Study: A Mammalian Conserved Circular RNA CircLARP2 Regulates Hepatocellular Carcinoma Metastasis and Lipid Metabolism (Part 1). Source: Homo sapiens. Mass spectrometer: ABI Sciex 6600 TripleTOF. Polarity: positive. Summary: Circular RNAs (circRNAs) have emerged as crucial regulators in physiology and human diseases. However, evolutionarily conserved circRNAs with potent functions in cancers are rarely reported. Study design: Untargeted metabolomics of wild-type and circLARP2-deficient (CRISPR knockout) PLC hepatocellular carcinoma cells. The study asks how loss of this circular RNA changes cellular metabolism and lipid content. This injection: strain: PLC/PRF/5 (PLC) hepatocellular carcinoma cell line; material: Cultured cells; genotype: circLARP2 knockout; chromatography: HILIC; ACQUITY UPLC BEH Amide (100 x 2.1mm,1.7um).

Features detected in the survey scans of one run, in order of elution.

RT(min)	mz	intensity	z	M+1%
7.36	472.203	2.8e3	-	-
7.36	140.068	2.5e3	-	-
7.37	112.999	1.5e4	-	-
7.37	249.053	1.5e4	-	-
7.37	127.038	8.6e3	1	7
7.37	257.932	7.1e3	-	-
7.38	852.969	3.5e3	1	27
7.38	489.586	2.8e3	-	-
7.40	339.139	6.0e3	-	-
7.40	292.109	4.7e3	-	-
7.40	333.140	3.1e3	-	-
7.40	246.099	2.5e3	-	-
7.41	483.072	1.2e4	2	48
7.41	965.132	7.3e3	1	37
7.41	378.069	4.7e3	-	-
7.41	652.048	4.7e3	1	26
7.41	310.041	3.7e3	-	-
7.41	245.060	3.6e3	-	-
7.41	425.201	3.2e3	1	23
7.41	452.185	2.9e3	-	-
7.41	342.067	2.7e3	-	-
7.42	833.455	5.8e3	3	110
7.42	264.039	3.8e3	-	-
7.43	511.093	6.9e3	1	30
7.43	591.210	3.1e3	-	-
7.43	376.167	2.8e3	-	-
7.45	387.196	1.2e4	1	22
7.45	818.208	3.3e3	1	41
7.45	206.055	2.9e3	-	-
7.45	742.280	2.3e3	-	-
7.46	399.144	1.4e4	1	20
7.46	285.118	1.0e4	-	-
7.46	370.051	7.4e3	1	17
7.46	641.232	5.3e3	-	-
7.46	296.113	4.2e3	-	-
7.46	547.244	3.9e3	1	31
7.46	318.176	3.8e3	1	22
7.46	72.080	3.5e3	-	-
7.46	365.134	3.5e3	-	-
7.46	195.002	3.3e3	-	-
7.46	355.152	3.2e3	1	33
7.46	451.236	3.1e3	-	-
7.46	320.031	2.6e3	-	-
7.46	465.227	2.5e3	1	33
7.46	682.005	2.3e3	3	82
7.47	175.118	1.2e4	1	8
7.47	818.380	5.8e3	2	91
7.47	870.060	5.4e3	3	120
7.47	862.730	5.4e3	3	131
7.47	647.553	3.1e3	-	-
7.47	358.119	2.4e3	-	-
7.47	647.304	2.4e3	2	83
7.48	191.065	9.9e3	-	-
7.48	271.102	9.7e3	1	14
7.48	134.043	5.0e3	-	-
7.48	173.054	2.3e3	-	-
7.50	362.012	7.0e3	-	-
7.50	427.093	5.4e3	1	19
7.50	330.058	5.3e3	1	19
7.50	345.247	3.6e3	-	-
7.50	506.096	3.0e3	-	-
7.50	521.093	3.0e3	-	-
7.51	484.114	1.5e4	1	21
7.51	314.085	1.5e4	-	-
7.51	729.396	1.4e4	3	98
7.51	274.091	8.3e3	-	-
7.51	173.020	7.4e3	-	-
7.51	637.130	5.9e3	-	-
7.51	296.117	4.1e3	-	-
7.51	483.121	2.7e3	-	-
7.51	539.105	2.4e3	-	-
7.51	329.039	2.3e3	-	-
7.52	499.113	1.6e4	1	22
7.52	517.125	1.5e4	1	21
7.52	292.102	4.2e3	-	-
7.54	307.057	2.0e4	1	15
7.54	942.107	1.5e4	-	-
7.54	136.061	1.3e4	-	-
7.54	289.046	8.3e3	-	-
7.54	510.119	3.4e3	-	-
7.55	809.011	1.1e4	1	27
7.55	298.114	4.1e3	-	-
7.55	262.129	3.0e3	-	-
7.56	778.095	1.9e4	-	-
7.56	567.059	1.9e4	1	19
7.56	589.040	1.3e4	1	21
7.56	274.970	9.7e3	-	-
7.56	167.019	4.1e3	-	-
7.56	381.116	3.9e3	-	-
7.56	830.989	3.9e3	-	-
7.56	442.960	3.1e3	-	-
7.56	374.093	3.0e3	-	-
7.56	293.102	2.8e3	-	-
7.56	826.035	2.5e3	-	-
7.56	366.138	2.3e3	-	-
7.57	211.390	8.8e3	-	-
7.57	292.980	8.1e3	-	-
7.57	989.132	7.0e3	1	35
7.57	97.027	6.7e3	-	-
7.57	294.131	4.6e3	-	-
